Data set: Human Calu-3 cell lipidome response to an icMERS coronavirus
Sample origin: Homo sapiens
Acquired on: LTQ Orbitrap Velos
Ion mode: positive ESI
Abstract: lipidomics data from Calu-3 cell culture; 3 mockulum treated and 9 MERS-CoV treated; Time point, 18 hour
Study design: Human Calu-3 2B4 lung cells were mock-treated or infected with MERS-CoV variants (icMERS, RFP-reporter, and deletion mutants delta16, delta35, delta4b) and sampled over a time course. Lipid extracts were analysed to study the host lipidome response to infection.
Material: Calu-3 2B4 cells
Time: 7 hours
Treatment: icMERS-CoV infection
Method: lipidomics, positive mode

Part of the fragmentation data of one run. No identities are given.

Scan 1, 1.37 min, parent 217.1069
83.1114  2
85.0097  3
101.1132  5
111.0959  18
111.9033  4
128.9844  3
147.1833  5
155.0453  100
157.0270  7
158.1251  3
172.2173  3
173.0518  64
175.0921  3
175.9027  8
189.8250  2
199.0564  68
200.1156  21

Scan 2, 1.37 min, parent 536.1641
101.9116  6
144.8341  5
147.0648  20
149.0444  41
221.0839  7
263.2684  8
281.0510  100
299.0611  60
326.9656  13
341.0180  16
344.9781  16
415.0365  44
461.2513  6
480.3274  7

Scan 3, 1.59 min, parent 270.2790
59.0685  6
71.0140  8
88.1089  13
112.0066  17
128.9642  26
130.0917  5
134.9743  23
138.9958  5
168.1396  12
175.0615  7
198.9132  14
208.0687  4
209.1302  16
212.0932  11
216.2772  22
230.2798  6
235.2422  44
239.0594  3
241.1833  11
242.1068  24
243.0600  30
244.1091  8
252.2110  80
253.1811  100

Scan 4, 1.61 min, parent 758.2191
281.1137  100
299.1216  8
341.0224  10
355.1188  17
359.3805  2
429.0724  52
446.2195  3
455.5484  5
503.2078  83
519.2151  7
540.8196  4
656.8138  6
672.6802  2
697.0648  4
705.6793  6
714.9282  12
716.3136  9
727.6286  5
740.0323  3
741.0396  8

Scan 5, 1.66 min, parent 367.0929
94.9940  3
109.0036  6
119.0730  4
128.8450  3
143.0638  5
153.0984  3
164.8589  8
173.2043  6
195.0395  4
207.0909  4
237.1471  6
265.2526  3
267.1956  8
279.2542  4
293.1670  3
307.0363  14
309.1264  100
310.1146  7
320.9113  8
322.8169  8
324.0187  11
326.0420  3
326.8692  3
339.1239  4
340.0436  49
340.9981  10
349.1747  56
349.9130  11

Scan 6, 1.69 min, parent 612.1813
220.9676  4
222.0291  15
280.9550  23
283.0193  10
296.8510  4
339.1145  15
355.0925  100
356.1471  33
357.1029  100
370.1681  4
388.8558  10
436.1747  6
437.9142  4
455.0699  18
480.3330  6
481.8571  17
483.4061  5
485.4517  25
507.8856  5
526.9625  10
527.9905  9
544.1622  16
551.7190  8
552.7537  17
568.1899  19
568.9543  7
579.1706  11
581.8399  7
583.2242  4
593.4932  5
594.5838  62
595.3799  22
604.3364  16

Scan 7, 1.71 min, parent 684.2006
225.0376  3
339.3785  2
341.0719  10
355.2571  16
371.0971  5
413.0975  3
429.1115  100
519.4436  4
542.8901  2
595.9515  6
614.0003  3
617.3157  3
621.2236  4
641.0359  3
649.6816  4
653.3029  3
666.9777  3
667.6019  3
675.3088  5

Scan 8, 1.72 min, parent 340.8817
109.0412  20
164.9991  5
175.1501  20
189.0722  10
192.9897  7
209.0258  22
237.1632  6
255.9597  7
262.1032  6
269.0294  12
271.2372  16
281.0357  27
284.2777  3
297.1967  81
297.9841  21
299.0104  6
309.2331  12
322.0479  49
323.0361  100
326.1173  10

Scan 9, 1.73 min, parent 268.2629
97.0934  3
124.1172  2
128.1552  4
128.9993  3
137.1017  15
141.1283  3
143.0455  3
144.9529  5
149.1020  3
169.0268  2
170.1402  4
171.1241  3
177.0961  2
182.8761  2
208.1271  6
210.1427  3
223.0298  5
226.1552  16
241.2133  8
250.3113  26
251.1947  100

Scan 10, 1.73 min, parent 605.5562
139.0939  12
143.1812  8
149.0721  22
265.2067  14
333.9586  34
359.3591  22
379.2974  13
449.1054  22
476.2745  13
510.3747  20
519.4294  9
523.0405  8
531.5962  32
542.7870  17
545.2281  36
545.8661  21
546.8261  15
548.0667  8
561.8356  11
562.5293  19
569.4981  23
578.0733  20
587.1316  37
587.9045  100
588.5158  21
589.3646  11
596.2081  49

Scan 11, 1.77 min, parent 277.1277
135.0682  10
136.9087  5
173.1837  17
177.0959  17
179.0018  24
192.9300  11
203.1146  59
204.9997  14
216.9133  10
219.0542  73
221.1332  100
233.1575  17
236.9406  16
245.1481  6
259.1592  82
260.2347  39

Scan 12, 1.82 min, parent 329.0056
175.0174  9
176.9709  3
183.0219  4
188.9246  4
197.0223  3
209.0311  3
237.7466  2
250.9302  47
252.3115  3
252.9628  100
253.9080  3
255.2932  5
284.8830  2
301.8716  4
304.1485  3
308.9477  2
311.1136  20
312.2420  2
